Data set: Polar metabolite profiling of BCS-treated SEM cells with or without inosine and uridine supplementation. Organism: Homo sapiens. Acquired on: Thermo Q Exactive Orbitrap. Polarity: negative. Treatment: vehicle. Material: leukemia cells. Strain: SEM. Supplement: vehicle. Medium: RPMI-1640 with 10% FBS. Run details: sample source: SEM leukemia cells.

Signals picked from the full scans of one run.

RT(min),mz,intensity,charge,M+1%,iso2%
0.13,192.024,2.0e4,-,-,-
0.17,125.901,5.8e4,-,-,-
0.17,165.032,1.9e4,-,-,-
0.17,130.016,1.6e4,-,-,-
0.19,112.989,8.7e4,-,-,-
0.21,348.869,2.1e4,-,-,-
0.21,398.873,2.0e4,-,-,-
0.21,222.159,1.8e4,-,-,-
0.21,129.040,1.7e4,-,-,-
0.21,283.191,1.7e4,-,-,-
0.21,484.880,1.5e4,-,-,-
0.23,114.938,4.2e4,-,-,-
0.23,364.359,2.1e4,-,-,-
0.23,174.042,2.0e4,-,-,-
0.23,223.799,1.9e4,-,-,-
0.23,107.935,1.6e4,-,-,-
0.25,327.309,4.1e4,-,-,-
0.25,94.984,2.8e4,-,-,-
0.25,295.207,2.1e4,-,-,-
0.25,126.094,1.7e4,-,-,-
0.25,211.098,1.5e4,-,-,-
0.27,163.114,3.4e5,1,13,-
0.27,130.932,7.0e4,-,-,-
0.27,337.906,2.2e4,-,-,-
0.27,199.955,1.5e4,-,-,-
0.29,346.872,2.4e4,-,-,-
0.29,215.093,1.9e4,-,-,-
0.29,147.021,1.5e4,-,-,-
0.31,106.042,1.8e5,-,-,-
0.31,148.053,4.7e4,-,-,-
0.31,121.042,3.0e4,-,-,-
0.31,92.025,2.7e4,-,-,-
0.31,124.053,2.0e4,-,-,-
0.31,238.109,1.7e4,-,-,-
0.31,123.021,1.6e4,-,-,-
0.31,126.032,1.5e4,-,-,-
0.33,143.917,2.2e4,-,-,-
0.33,294.904,2.1e4,-,-,-
0.35,260.928,2.3e4,-,-,-
0.35,334.896,1.8e4,-,-,-
